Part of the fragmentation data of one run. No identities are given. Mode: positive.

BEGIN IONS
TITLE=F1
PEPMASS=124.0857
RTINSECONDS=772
124.0859 999
83.0628 23
END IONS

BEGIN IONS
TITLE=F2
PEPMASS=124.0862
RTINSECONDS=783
124.0882 999
123.0888 278
123.9633 274
124.0379 157
END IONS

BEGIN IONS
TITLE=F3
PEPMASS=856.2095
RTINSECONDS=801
856.2057 999
373.1011 136
447.1160 77
225.0417 72
448.1101 61
374.1053 55
372.0956 54
224.0638 52
355.0665 48
445.1143 48
283.0315 44
299.0646 44
228.0216 42
383.9034 41
284.0460 39
225.0693 38
91.0571 37
356.0758 37
END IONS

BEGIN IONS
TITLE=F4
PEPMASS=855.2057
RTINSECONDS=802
855.2071 999
371.0982 142
445.1212 89
356.0740 82
372.1055 81
299.0623 78
355.0657 73
446.1185 60
447.1202 59
373.0963 54
300.0596 39
359.0282 38
429.0925 27
301.0533 25
374.0966 24
361.0274 23
504.1160 22
286.0086 21
END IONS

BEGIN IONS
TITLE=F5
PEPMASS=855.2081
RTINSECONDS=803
855.2085 999
371.1038 128
355.0692 115
299.0613 94
446.1179 69
285.0110 66
447.1218 55
357.0707 52
356.0699 50
297.0835 46
300.0612 43
224.0603 41
223.0601 39
225.0423 39
429.0826 36
448.1241 36
372.0993 36
226.0409 32
END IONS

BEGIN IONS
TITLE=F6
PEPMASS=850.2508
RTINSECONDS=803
355.0685 999
371.0999 764
225.0445 519
372.1029 455
300.0637 430
356.0831 430
445.1224 430
285.0102 425
359.0287 400
266.9953 385
301.0599 330
447.1152 325
281.0540 270
286.0054 260
283.0332 225
167.0549 220
299.0579 220
223.0579 185
END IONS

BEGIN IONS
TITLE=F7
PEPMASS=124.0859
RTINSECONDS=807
124.0858 999
107.0598 36
END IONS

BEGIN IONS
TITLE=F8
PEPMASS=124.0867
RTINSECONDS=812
124.0840 999
83.0641 33
END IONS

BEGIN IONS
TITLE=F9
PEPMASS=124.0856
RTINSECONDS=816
124.0859 999
123.9634 124
124.0370 65
123.0917 62
122.9672 26
END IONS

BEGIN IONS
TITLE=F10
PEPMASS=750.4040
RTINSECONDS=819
709.3786 999
710.3763 488
711.3760 334
693.3427 157
712.3647 90
695.3517 67
331.1390 56
471.1566 55
255.0725 51
388.2068 47
299.0208 45
317.0376 43
694.3365 42
END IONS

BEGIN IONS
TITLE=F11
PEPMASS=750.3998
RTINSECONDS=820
709.3791 999
711.3764 380
710.3790 328
712.3808 82
695.3442 76
693.3488 68
331.1447 56
387.2075 47
END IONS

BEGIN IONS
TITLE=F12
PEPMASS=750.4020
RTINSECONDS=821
709.3774 999
710.3822 463
711.3793 368
712.3812 176
693.3453 96
694.3515 78
695.3434 77
713.3824 69
219.0910 56
END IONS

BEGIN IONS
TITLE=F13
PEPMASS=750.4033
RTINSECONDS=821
709.3768 999
711.3765 438
710.3779 401
712.3765 211
693.3436 129
694.3548 81
695.3549 57
653.3082 46
637.2614 44
END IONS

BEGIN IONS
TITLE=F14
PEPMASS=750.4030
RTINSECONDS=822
709.3772 999
711.3793 385
710.3818 330
712.3754 166
693.3472 97
695.3394 66
694.3516 50
331.1405 48
487.1739 45
END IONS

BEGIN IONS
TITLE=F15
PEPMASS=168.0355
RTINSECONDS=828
168.0348 999
151.0059 138
151.9364 96
151.0289 92
119.9720 80
124.0823 80
140.0889 77
84.0333 69
137.0341 61
143.9748 54
END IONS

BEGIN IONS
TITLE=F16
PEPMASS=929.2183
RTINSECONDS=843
929.2215 999
225.0440 243
355.0640 192
359.0189 143
226.0434 137
227.0409 129
445.1141 108
356.0713 96
297.0888 94
357.0569 94
371.1004 94
373.0901 84
223.0637 80
360.0368 80
299.0591 78
345.0345 76
361.0345 76
294.8889 72
END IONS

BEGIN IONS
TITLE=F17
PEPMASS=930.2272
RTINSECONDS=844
930.2227 999
371.1023 310
373.1089 171
361.0211 153
285.0122 151
356.0690 123
430.0872 117
357.0629 105
355.0626 95
283.0299 93
255.1160 87
372.1120 83
299.0646 81
429.0707 79
374.0986 74
359.0578 71
446.1095 71
349.7910 70
END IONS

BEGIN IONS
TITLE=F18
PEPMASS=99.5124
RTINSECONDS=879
98.0073 999
97.0107 989
89.0064 326
88.0028 127
83.0868 92
84.9398 87
END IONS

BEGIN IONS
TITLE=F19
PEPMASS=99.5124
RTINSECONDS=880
97.0092 999
88.0053 547
98.0075 460
89.0026 221
78.9983 49
93.9984 49
END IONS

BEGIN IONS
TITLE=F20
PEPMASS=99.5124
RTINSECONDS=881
97.0099 999
88.0055 292
98.0047 196
79.0059 50
87.0059 50
END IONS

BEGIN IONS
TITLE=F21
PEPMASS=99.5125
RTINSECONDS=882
97.0095 999
88.0048 657
87.0042 555
96.0085 227
98.0062 202
97.0275 147
89.0008 115
79.0012 92
74.9367 90
79.0208 70
89.9659 55
END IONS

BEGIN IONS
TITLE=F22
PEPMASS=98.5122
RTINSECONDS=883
96.0093 999
87.0042 848
97.0095 338
88.0056 278
95.0101 55
96.9593 50
86.0082 49
90.9430 49
END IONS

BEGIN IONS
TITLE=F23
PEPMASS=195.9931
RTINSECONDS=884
173.9836 999
155.9731 691
172.9773 436
132.9594 292
154.9678 210
140.9518 160
185.9841 132
133.9678 127
191.9917 127
171.9923 123
84.9585 111
125.9797 111
111.9880 107
174.9942 99
102.9468 95
131.9446 95
150.9687 90
191.9669 90
END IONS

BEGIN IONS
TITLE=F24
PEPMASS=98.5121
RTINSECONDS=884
87.0043 999
96.0105 889
97.0087 279
88.0027 180
89.0017 106
90.9457 74
88.0346 64
77.9988 62
95.0118 42
96.8690 42
END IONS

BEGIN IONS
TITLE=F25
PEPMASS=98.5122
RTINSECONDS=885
96.0089 999
87.0049 792
88.0091 161
97.0102 145
88.0267 129
77.9985 118
95.0121 109
78.9981 91
90.9413 42
END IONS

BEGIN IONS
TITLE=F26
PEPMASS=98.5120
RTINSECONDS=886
96.0094 999
87.0047 781
95.0310 106
90.9493 104
97.0096 95
88.0230 76
89.9400 58
77.9983 45
88.0035 45
86.0051 41
END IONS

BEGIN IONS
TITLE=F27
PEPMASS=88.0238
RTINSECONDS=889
86.0068 999
81.9989 806
END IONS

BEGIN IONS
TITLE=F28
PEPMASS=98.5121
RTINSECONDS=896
87.0045 999
96.0093 804
95.0142 76
82.9982 64
90.9473 64
89.9677 43
END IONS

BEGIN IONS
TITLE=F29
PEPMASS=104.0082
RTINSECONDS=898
87.0049 999
96.0106 365
97.0098 213
88.0045 203
78.0010 185
90.9477 169
99.9470 152
86.0082 73
95.0028 68
77.0021 59
100.9423 49
98.9308 48
94.0076 42
END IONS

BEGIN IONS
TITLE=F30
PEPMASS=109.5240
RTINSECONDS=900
87.0051 999
96.0097 267
99.0126 95
90.9484 78
78.0019 76
86.0068 67
97.0117 60
99.9478 54
106.0159 46
END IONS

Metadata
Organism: Citrus sinensis
Acquired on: maXis 4G
Study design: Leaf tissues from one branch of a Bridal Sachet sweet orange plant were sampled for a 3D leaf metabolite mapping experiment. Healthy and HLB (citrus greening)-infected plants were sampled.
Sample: extract: ethanol (100%); material: leaf
Dataset: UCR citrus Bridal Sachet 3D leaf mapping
